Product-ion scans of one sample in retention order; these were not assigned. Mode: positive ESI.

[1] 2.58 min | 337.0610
**major [> 50 %]** 203.0976, 247.0966, 279.1296, 204.0099, 217.0617
**moderate [10–50 %]** 175.0620, 233.0895, 291.1109, 221.0642, 293.1222
**minor [≤ 10 %]** 132.0298, 275.1038, 138.1057, 178.0460

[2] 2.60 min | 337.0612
**major [> 50 %]** 203.1011, 247.1337, 204.0399, 217.0955, 279.1328
**moderate [10–50 %]** 175.0754, 233.1002, 291.1518, 293.1678, 221.0806
**minor [≤ 10 %]** 132.0382, 138.1118, 275.1284, 178.0559

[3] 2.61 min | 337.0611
**major [> 50 %]** 203.1091, 247.1106, 204.0305, 279.1456, 217.0999
**moderate [10–50 %]** 175.0788, 233.0932, 291.1326, 293.1587, 221.0923
**minor [≤ 10 %]** 132.0590, 138.1076, 275.1134, 146.0894

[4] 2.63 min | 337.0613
**major [> 50 %]** 203.0888, 247.1012, 204.0184, 217.0734, 279.1210
**moderate [10–50 %]** 175.1083, 233.0836, 291.0773, 293.1445, 221.0898
**minor [≤ 10 %]** 138.1073, 132.0514, 275.1093, 146.0543

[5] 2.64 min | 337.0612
**major [> 50 %]** 203.0874, 247.0946, 203.9985, 279.1087, 217.0611
**moderate [10–50 %]** 175.0554, 233.0908, 291.0633, 293.1540, 221.0818
**minor [≤ 10 %]** 132.0590, 138.0635, 275.0883, 178.0320

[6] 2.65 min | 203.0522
**major [> 50 %]** 185.1294, 172.2092, 175.0627
**moderate [10–50 %]** 157.1741, 143.1830, 159.1481, 160.1516, 118.1490, 129.1351, 161.1605, 125.1306, 131.1376, 186.1128
**minor [≤ 10 %]** 146.0222

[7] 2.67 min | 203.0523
**major [> 50 %]** 185.0379, 143.0791
**moderate [10–50 %]** 172.0811, 116.1010, 158.1375, 159.1879, 118.1447, 157.0591, 160.1725, 175.0833, 161.2079, 186.1608, 133.0354, 171.0563

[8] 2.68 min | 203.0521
**major [> 50 %]** 185.1201
**moderate [10–50 %]** 143.0965, 116.1035, 175.1203, 172.1212, 159.1506, 118.0730, 158.1664, 160.1257, 133.0704, 157.0674, 186.1740, 129.1170, 88.1085

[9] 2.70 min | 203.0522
**major [> 50 %]** 185.0864
**moderate [10–50 %]** 143.0953, 175.1432, 100.1286, 116.1586, 157.0728, 118.1515, 159.1273, 150.1012, 133.1609, 129.0844, 147.0718, 131.1095, 171.0287

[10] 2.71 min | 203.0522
**major [> 50 %]** 185.1227, 172.1230, 143.0564
**moderate [10–50 %]** 133.1728, 175.0383, 158.1714, 116.1103, 159.1262, 150.1292, 157.1092, 118.1517, 131.1065, 161.0771, 186.0795

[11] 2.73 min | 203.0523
**major [> 50 %]** 185.0778
**moderate [10–50 %]** 143.1277, 157.1515, 116.1530, 133.1653, 172.2242, 175.2043, 158.1570, 100.1305, 131.1475, 186.0804, 159.1349, 88.1118, 160.1736

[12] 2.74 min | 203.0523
**major [> 50 %]** 185.0900
**moderate [10–50 %]** 100.1131, 158.0966, 172.1833, 88.1046, 157.1086, 175.1648, 133.1339, 116.1488, 143.0729, 186.1118, 159.1962, 150.0580, 160.0359

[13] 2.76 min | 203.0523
**major [> 50 %]** 185.0909
**moderate [10–50 %]** 143.1288, 156.9940, 175.0733, 100.0962, 116.0798, 172.0071, 160.0466, 88.0920, 125.1602, 126.1440, 150.0697, 186.1291, 128.1572

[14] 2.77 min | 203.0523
**major [> 50 %]** 185.1050, 100.1147
**moderate [10–50 %]** 175.0508, 133.1208, 143.1206, 158.1394, 157.1364, 118.0681, 159.1182, 186.0987, 150.1248
**minor [≤ 10 %]** 131.1017, 135.0429, 167.1593

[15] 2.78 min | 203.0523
**major [> 50 %]** 185.0619
**moderate [10–50 %]** 100.1356, 175.1871, 116.1581, 118.1391, 143.1343, 157.0858, 133.1593, 158.0762, 172.0548, 150.0117, 160.0842, 171.1459, 159.2043

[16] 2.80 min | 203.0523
**major [> 50 %]** 185.0982, 100.0805, 175.1415
**moderate [10–50 %]** 143.1244, 157.0966, 172.1645, 118.1586, 159.0653, 133.1075, 150.0402, 167.1597, 131.1427, 116.1521, 186.1313

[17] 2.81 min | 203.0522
**major [> 50 %]** 185.0925
**moderate [10–50 %]** 100.0909, 175.0589, 143.0323, 172.2048, 116.1390, 157.0875, 126.1323, 133.0667, 158.1476, 159.1300, 118.0966, 171.1916, 150.0784

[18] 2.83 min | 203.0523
**major [> 50 %]** 185.0604, 100.0985
**moderate [10–50 %]** 175.0921, 186.0829, 143.0714, 133.1244, 157.0386, 116.1421, 172.0833, 161.1191, 118.1323, 129.1186
**minor [≤ 10 %]** 159.2038, 115.1285

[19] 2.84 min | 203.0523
**major [> 50 %]** 185.1573, 100.1159, 143.1588
**moderate [10–50 %]** 125.0902, 116.1231, 157.0342, 158.1880, 172.1980, 175.1478, 159.0693, 126.0501, 186.0269, 150.1137, 170.9824

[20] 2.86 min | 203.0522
**major [> 50 %]** 185.1181, 100.1054, 143.0640
**moderate [10–50 %]** 175.1576, 172.1136, 157.0652, 158.1565, 126.1455, 159.1480, 186.2271, 171.1353, 129.1722
**minor [≤ 10 %]** 150.1408, 113.1543

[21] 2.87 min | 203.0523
**major [> 50 %]** 185.1113
**moderate [10–50 %]** 100.0728, 143.0823, 156.9347, 175.0543, 172.1488, 116.0999, 186.1077, 133.1754
**minor [≤ 10 %]** 158.0829, 159.1422, 161.1786, 135.0981, 150.1844

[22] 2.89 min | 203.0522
**major [> 50 %]** 185.1306
**moderate [10–50 %]** 100.0809, 143.1455, 157.0884, 175.0964, 116.0961, 172.0668, 160.1337, 133.1022, 150.1568, 159.1124, 186.0757, 131.1319
**minor [≤ 10 %]** 170.9707

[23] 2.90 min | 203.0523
**major [> 50 %]** 185.0706
**moderate [10–50 %]** 143.0725, 175.1320, 157.0328, 126.1541, 125.1274, 172.1577, 159.1780, 158.1396, 150.0963, 116.1577, 160.1087, 186.1997
**minor [≤ 10 %]** 171.1590

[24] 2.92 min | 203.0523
**major [> 50 %]** 185.0497, 175.1368, 100.1188
**moderate [10–50 %]** 157.0755, 143.1179, 172.2034, 116.0483, 159.0543, 125.0978, 126.1303, 118.1479, 129.0985, 186.0749, 131.1128

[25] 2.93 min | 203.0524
**major [> 50 %]** 185.0296
**moderate [10–50 %]** 143.0621, 175.0459, 157.0185, 116.0777, 118.0333, 158.0944, 161.1453, 159.0904, 129.0957, 172.1212, 160.0704, 147.0868, 150.0963

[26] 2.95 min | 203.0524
**major [> 50 %]** 185.0665, 143.0484
**moderate [10–50 %]** 175.1261, 157.0143, 116.0743, 100.0670, 159.0894, 160.0465, 150.0786, 121.1636, 118.0967, 133.1610, 158.1164, 131.0288

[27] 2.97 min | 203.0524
**major [> 50 %]** 185.1050, 157.0337, 143.1297
**moderate [10–50 %]** 159.1466, 175.0922, 116.0417, 172.0825, 133.1631, 131.0991, 147.1074, 161.1634, 150.1770, 158.0381, 160.0935

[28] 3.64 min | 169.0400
**major [> 50 %]** 141.0215
**moderate [10–50 %]** 152.0407, 151.1026
**minor [≤ 10 %]** 126.1278, 142.1071, 123.1197, 125.0958, 137.0972, 109.0995, 127.1079, 152.9764, 133.1744

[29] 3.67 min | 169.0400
**major [> 50 %]** 141.0359
**moderate [10–50 %]** 152.0137, 151.0942
**minor [≤ 10 %]** 126.0365, 123.0812, 125.0520, 137.0042, 127.0310, 142.0356, 133.0959, 139.1682, 113.1272

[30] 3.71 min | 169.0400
**major [> 50 %]** 141.0539
**moderate [10–50 %]** 152.0028, 151.0565
**minor [≤ 10 %]** 126.0865, 125.0826, 137.0831, 127.1229, 142.1222, 109.0684, 111.0964, 133.0599, 95.1249, 150.0769, 153.0236

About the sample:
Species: Homo sapiens
Mass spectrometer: LTQ Orbitrap Velos (Thermo Scientific)
Material: maternal plasma
Dataset: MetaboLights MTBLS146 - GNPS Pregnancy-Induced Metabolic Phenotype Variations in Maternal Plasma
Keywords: Homo sapiens
Accession: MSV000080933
